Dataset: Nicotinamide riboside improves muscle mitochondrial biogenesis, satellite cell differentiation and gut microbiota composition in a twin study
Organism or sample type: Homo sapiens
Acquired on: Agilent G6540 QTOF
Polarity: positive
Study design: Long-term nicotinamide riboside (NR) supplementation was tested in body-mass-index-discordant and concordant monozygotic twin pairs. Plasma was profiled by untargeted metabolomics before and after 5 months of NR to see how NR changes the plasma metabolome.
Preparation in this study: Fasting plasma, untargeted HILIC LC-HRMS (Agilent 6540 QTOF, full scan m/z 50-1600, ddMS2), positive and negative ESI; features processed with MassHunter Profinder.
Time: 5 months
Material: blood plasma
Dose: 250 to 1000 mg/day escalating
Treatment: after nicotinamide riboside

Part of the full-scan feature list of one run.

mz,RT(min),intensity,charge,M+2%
133.104,3.77,3.8e2,-,-
205.126,3.78,5.4e2,-,-
195.148,3.78,5.4e2,-,-
688.519,3.78,5.3e2,-,-
672.520,3.78,4.5e2,-,-
112.040,3.78,3.9e2,-,-
96.922,3.79,8.9e2,-,-
282.279,3.79,6.6e2,-,-
513.419,3.79,6.5e2,-,-
280.238,3.79,4.9e2,-,-
242.221,3.80,4.9e2,-,-
566.571,3.80,3.7e2,-,-
527.434,3.81,1.3e3,-,-
243.288,3.81,9.6e2,-,-
395.356,3.82,1.3e3,1,-
158.154,3.82,7.7e2,-,-
538.535,3.82,4.9e2,-,-
708.497,3.82,4.4e2,-,-
422.305,3.83,5.6e2,-,-
675.677,3.83,4.8e2,-,-
319.284,3.83,4.0e2,-,-
746.562,3.83,4.0e2,-,-
542.427,3.83,3.9e2,-,-
398.375,3.83,3.8e2,-,-
308.294,3.84,1.5e3,-,-
664.456,3.84,1.2e3,-,-
199.130,3.84,1.1e3,-,-
422.347,3.84,5.6e2,-,-
181.170,3.84,4.9e2,-,-
272.236,3.84,4.1e2,-,-
365.344,3.85,6.4e2,-,-
98.919,3.85,4.7e2,-,-
439.382,3.86,1.5e3,-,-
212.144,3.86,1.1e3,-,-
408.331,3.86,4.8e2,-,-
528.436,3.86,4.0e2,-,-
584.473,3.87,1.2e3,-,-
537.535,3.87,1.1e3,-,-
122.096,3.87,8.4e2,-,-
157.171,3.87,6.8e2,-,-
266.225,3.87,6.4e2,-,-
168.120,3.87,6.0e2,-,-
182.058,3.87,5.7e2,-,-
243.207,3.87,5.3e2,-,-
256.175,3.87,4.9e2,-,-
172.098,3.87,4.7e2,-,-
464.192,3.88,2.0e3,1,-
244.191,3.88,9.7e2,-,-
347.313,3.88,4.6e2,-,-
502.148,3.88,4.4e2,-,-
710.203,3.88,4.1e2,-,-
629.502,3.88,4.1e2,-,-
327.202,3.88,3.9e2,-,-
322.285,3.89,8.6e2,-,-
358.090,3.89,5.7e2,-,-
440.375,3.89,4.9e2,-,-
156.114,3.89,4.2e2,-,-
556.441,3.90,1.6e3,-,-
226.160,3.90,1.2e3,-,-
226.178,3.90,7.9e2,-,-
391.343,3.90,6.4e2,-,-
465.191,3.90,5.7e2,-,-
130.050,3.90,4.8e2,-,-
565.566,3.91,6.4e2,-,-
309.298,3.91,5.8e2,-,-
701.408,3.91,4.2e2,-,-
167.154,3.92,6.4e2,-,-
349.294,3.92,4.5e2,-,-
350.111,3.92,4.4e2,-,-
281.091,3.92,4.2e2,-,-
350.326,3.93,2.1e3,-,-
200.128,3.93,1.1e3,-,-
316.320,3.93,8.4e2,-,-
453.397,3.93,8.4e2,-,-
262.254,3.93,7.8e2,-,-
378.324,3.93,7.6e2,-,-
344.227,3.93,4.1e2,-,-
176.143,3.93,3.8e2,-,-
124.087,3.94,2.2e3,-,-
425.366,3.94,1.1e3,-,-
213.196,3.94,5.5e2,-,-
358.094,3.94,5.3e2,-,-
81.988,3.94,5.0e2,-,-
402.100,3.94,4.7e2,-,-
284.295,3.95,2.2e3,1,-
200.131,3.95,7.9e2,-,-
628.498,3.95,7.5e2,-,-
203.065,3.95,6.6e2,-,-
702.536,3.95,5.6e2,-,-
601.471,3.95,5.3e2,-,-
131.162,3.95,4.6e2,-,-
392.289,3.95,3.9e2,-,-
351.328,3.96,6.7e2,-,-
428.337,3.96,6.6e2,-,-
513.414,3.96,5.9e2,-,-
300.201,3.96,5.7e2,-,-
181.134,3.96,5.7e2,-,-
213.142,3.96,5.1e2,-,-
410.347,3.96,4.1e2,-,-
659.510,3.96,4.1e2,-,-
175.144,3.96,4.0e2,-,-
109.076,3.97,7.9e2,-,-
557.445,3.97,6.9e2,-,-
139.123,3.98,1.4e3,-,-
571.460,3.98,9.5e2,-,-
375.098,3.98,6.8e2,-,-
282.278,3.98,6.6e2,-,-
381.340,3.98,5.6e2,-,-
145.103,3.98,5.0e2,-,-
115.087,3.98,4.5e2,-,-
158.067,3.98,4.5e2,-,-
256.174,3.98,4.3e2,-,-
229.196,3.98,3.8e2,-,-
322.287,3.99,8.1e2,-,-
243.208,3.99,7.4e2,-,-
141.066,3.99,4.5e2,-,-
385.351,3.99,4.2e2,-,-
208.134,3.99,4.2e2,-,-
496.420,4.00,2.0e3,-,-
614.483,4.00,1.7e3,-,-
658.509,4.00,9.6e2,-,-
114.065,4.00,5.7e2,-,-
483.409,4.01,1.3e3,-,-
196.138,4.01,4.4e2,-,-
142.098,4.01,4.2e2,-,-
224.131,4.01,4.1e2,-,-
288.290,4.02,2.0e3,1,-
205.155,4.02,1.9e3,-,-
266.222,4.02,8.4e2,-,-
197.128,4.02,6.1e2,-,-
181.167,4.02,5.6e2,-,-
629.496,4.02,4.6e2,-,-
498.400,4.02,4.3e2,-,-
153.138,4.03,6.2e2,-,-
280.239,4.03,5.8e2,-,-
483.408,4.04,1.2e3,-,-
237.232,4.04,7.1e2,-,-
208.170,4.04,4.2e2,-,-
513.420,4.05,7.2e2,-,-
155.117,4.05,4.9e2,-,-
199.130,4.06,7.6e2,-,-
199.180,4.06,5.7e2,-,-
145.031,4.06,4.8e2,-,-
223.217,4.06,4.6e2,-,-
364.304,4.06,3.9e2,-,-
257.148,4.07,1.7e3,-,-
273.121,4.07,1.3e3,-,-
364.340,4.07,1.2e3,-,-
363.307,4.07,5.7e2,-,-
688.520,4.07,5.4e2,-,-
322.284,4.08,6.8e2,-,-
378.329,4.08,6.1e2,-,-
283.176,4.08,5.0e2,-,-
262.254,4.09,5.2e2,-,-
295.211,4.09,3.9e2,-,-
204.170,4.09,3.8e2,-,-
585.474,4.09,3.8e2,-,-
244.263,4.11,4.3e2,-,-
251.184,4.12,6.1e2,-,-
454.373,4.12,6.1e2,-,-
210.163,4.12,5.1e2,-,-
312.324,4.13,7.2e2,-,-
520.336,4.13,4.3e2,-,-
192.139,4.14,1.9e3,-,-
663.453,4.14,1.7e3,-,-
227.174,4.14,1.3e3,-,-
679.510,4.14,9.8e2,1,-
157.133,4.14,8.0e2,-,-
80.948,4.14,6.0e2,-,-
285.297,4.14,5.4e2,-,-
659.509,4.14,5.2e2,-,-
153.138,4.14,4.9e2,-,-
372.275,4.14,3.8e2,-,-
339.345,4.15,1.2e3,-,-
644.489,4.15,7.4e2,-,-
351.330,4.15,7.4e2,-,-
276.197,4.15,6.8e2,-,-
152.071,4.15,6.6e2,-,-
309.227,4.15,4.4e2,-,-
675.671,4.15,3.9e2,-,-
242.223,4.16,7.4e2,-,-
541.451,4.16,6.9e2,-,-
195.184,4.16,6.3e2,-,-
208.135,4.16,5.1e2,-,-
131.162,4.16,3.9e2,-,-
300.200,4.16,3.9e2,-,-
708.499,4.16,3.9e2,-,-
228.198,4.17,1.4e3,-,-
409.371,4.17,6.9e2,-,-
354.339,4.17,5.7e2,-,-
365.346,4.17,4.8e2,-,-
205.153,4.17,4.1e2,-,-
105.953,4.18,1.2e3,-,-
143.118,4.18,1.1e3,-,-
141.102,4.18,6.3e2,-,-
146.093,4.18,6.3e2,-,-
175.072,4.18,6.2e2,-,-
724.504,4.18,5.4e2,-,-
169.132,4.18,3.8e2,-,-
199.130,4.19,6.5e2,-,-
